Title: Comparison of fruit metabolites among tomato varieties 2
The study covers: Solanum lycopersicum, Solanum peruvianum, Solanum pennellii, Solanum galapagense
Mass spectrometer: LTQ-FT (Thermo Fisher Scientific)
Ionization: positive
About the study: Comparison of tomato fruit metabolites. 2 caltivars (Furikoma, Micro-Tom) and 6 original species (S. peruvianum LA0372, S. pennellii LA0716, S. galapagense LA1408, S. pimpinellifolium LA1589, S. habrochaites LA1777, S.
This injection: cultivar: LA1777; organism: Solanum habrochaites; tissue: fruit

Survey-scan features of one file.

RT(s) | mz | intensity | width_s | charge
2356 | 378.039 | 5.0e4 | 37 | -
2356 | 610.213 | 1.1e4 | 5 | -
2356 | 1123.644 | 1.0e4 | 14 | -
2358 | 377.043 | 7.6e4 | 9 | -
2358 | 778.542 | 1.0e4 | 31 | -
2358 | 540.956 | 8.9e3 | 14 | -
2359 | 469.348 | 1.0e4 | 34 | -
2359 | 609.241 | 8.2e3 | 57 | -
2361 | 1101.662 | 1.3e4 | 40 | -
2363 | 293.212 | 2.0e4 | 11 | -
2363 | 780.538 | 1.2e4 | 45 | -
2366 | 253.086 | 1.6e4 | 32 | -
2367 | 695.467 | 9.3e3 | 11 | -
2369 | 470.358 | 1.4e4 | 31 | -
2369 | 610.214 | 6.8e3 | 14 | -
2370 | 142.098 | 2.1e4 | 29 | -
2372 | 348.090 | 3.7e4 | 6 | -
2372 | 249.206 | 2.8e4 | 8 | -
2372 | 1132.741 | 7.3e3 | 8 | -
2373 | 376.023 | 8.0e3 | 57 | -
2373 | 540.933 | 7.6e3 | 12 | -
2375 | 782.588 | 2.6e4 | 38 | -
2375 | 783.556 | 2.4e4 | 60 | -
2375 | 522.347 | 1.2e4 | 10 | -
2375 | 917.623 | 1.2e4 | 23 | -
2375 | 271.188 | 8.7e3 | 8 | -
2375 | 609.311 | 7.4e3 | 29 | -
2376 | 346.090 | 3.4e4 | 10 | 1
2376 | 756.574 | 6.7e3 | 20 | -
2379 | 520.333 | 6.6e4 | 13 | 1
2381 | 277.217 | 3.3e4 | 9 | -
2381 | 382.030 | 1.7e4 | 14 | -
2381 | 541.616 | 1.1e4 | 30 | -
2381 | 810.872 | 9.4e3 | 10 | -
2381 | 811.900 | 8.7e3 | 13 | -
2382 | 540.604 | 2.0e4 | 80 | -
2382 | 1118.687 | 1.1e4 | 12 | 1
2382 | 378.046 | 1.0e4 | 8 | -
2382 | 811.440 | 8.8e3 | 18 | -
2384 | 379.041 | 7.1e4 | 13 | 1
